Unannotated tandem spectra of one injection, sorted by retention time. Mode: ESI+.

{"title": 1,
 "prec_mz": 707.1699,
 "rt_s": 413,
 "msms": [[95.0561, 30], [97.0717, 23], [194.9839, 283], [223.0483, 49], [299.0499, 32], [299.2435, 31], [355.0598, 39], [356.0629, 46], [357.0616, 57], [361.0244, 32], [369.2555, 27], [510.4567, 32], [523.4688, 30], [537.4841, 257], [538.4883, 81], [539.4904, 25], [704.4572, 41], [707.1701, 1000]]}

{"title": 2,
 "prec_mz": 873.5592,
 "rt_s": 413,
 "msms": [[194.9859, 8], [703.4600, 8], [739.4670, 6], [873.5587, 1000]]}

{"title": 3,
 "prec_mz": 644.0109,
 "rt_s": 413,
 "msms": [[123.0147, 280], [123.0882, 162], [171.0436, 226], [194.9849, 811], [255.2248, 194], [283.2491, 536], [284.2539, 258], [311.2876, 334], [453.3904, 204], [523.4712, 774], [524.4747, 187], [534.3346, 1000], [535.3395, 221], [545.4474, 179], [641.5824, 238], [644.0122, 555]]}

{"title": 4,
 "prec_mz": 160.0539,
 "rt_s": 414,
 "msms": [[91.0264, 33], [115.0270, 276], [117.0312, 103], [118.0358, 47], [128.0268, 30], [130.0401, 1000], [131.0442, 51], [132.0567, 185], [142.0433, 32], [143.0488, 253], [160.0538, 300]]}

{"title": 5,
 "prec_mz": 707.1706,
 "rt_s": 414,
 "msms": [[194.9841, 130], [223.0464, 31], [225.0267, 19], [284.9966, 16], [286.9948, 18], [299.0490, 38], [300.0511, 26], [301.0485, 31], [355.0594, 30], [356.0611, 45], [357.0595, 62], [358.0566, 20], [359.0194, 31], [361.0187, 21], [509.4515, 26], [537.4852, 78], [538.4877, 27], [707.1693, 1000]]}

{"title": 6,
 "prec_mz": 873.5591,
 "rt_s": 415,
 "msms": [[194.9834, 6], [873.5587, 1000]]}

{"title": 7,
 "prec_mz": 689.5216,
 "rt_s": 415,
 "msms": [[84.9974, 239], [95.0554, 240], [97.0726, 334], [109.0010, 312], [123.0911, 237], [127.0141, 396], [137.1091, 406], [145.0262, 792], [194.9846, 380], [207.1920, 229], [211.1869, 324], [285.2302, 227], [299.2464, 326], [355.2390, 1000], [356.2426, 320], [369.2554, 668], [373.2505, 413], [686.4386, 599]]}

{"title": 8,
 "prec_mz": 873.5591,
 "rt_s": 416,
 "msms": [[873.5590, 1000]]}

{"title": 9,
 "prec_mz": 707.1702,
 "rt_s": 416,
 "msms": [[194.9843, 129], [223.0467, 41], [224.0503, 22], [299.0494, 30], [300.0524, 20], [301.0470, 34], [355.0627, 39], [356.0618, 46], [357.0590, 74], [358.0602, 24], [359.0191, 20], [360.0219, 22], [361.0201, 31], [431.0807, 24], [510.4619, 20], [537.4877, 92], [538.4878, 34], [707.1702, 1000]]}

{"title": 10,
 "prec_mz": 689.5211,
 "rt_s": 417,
 "msms": [[84.9971, 253], [95.0556, 181], [97.0719, 198], [109.0004, 337], [111.0891, 251], [123.0906, 260], [127.0134, 407], [137.1081, 317], [145.0263, 722], [211.1883, 382], [299.2470, 211], [355.2393, 1000], [356.2414, 213], [369.2547, 806], [370.2577, 229], [373.2514, 342], [387.2671, 223], [686.4417, 457]]}

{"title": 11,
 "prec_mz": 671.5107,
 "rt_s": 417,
 "msms": [[95.0554, 205], [97.0723, 186], [109.0002, 302], [109.0737, 161], [123.0911, 202], [127.0132, 249], [137.1080, 163], [283.2503, 976], [284.2516, 279], [285.2298, 486], [299.2475, 562], [300.2517, 148], [311.2838, 1000], [312.2866, 174], [355.2393, 705], [369.2550, 532], [668.6180, 187], [669.6191, 160]]}

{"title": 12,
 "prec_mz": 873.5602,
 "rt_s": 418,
 "msms": [[873.5596, 1000]]}

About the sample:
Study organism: Skin microbe isolates
Acquired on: impact HD
Setting: human skin isolate
Medium: TSB
Extract: SPE HLB, 100% MeOH elution
Material: culture extract of skin isolate
Data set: Human Skin Microbiome Isolates
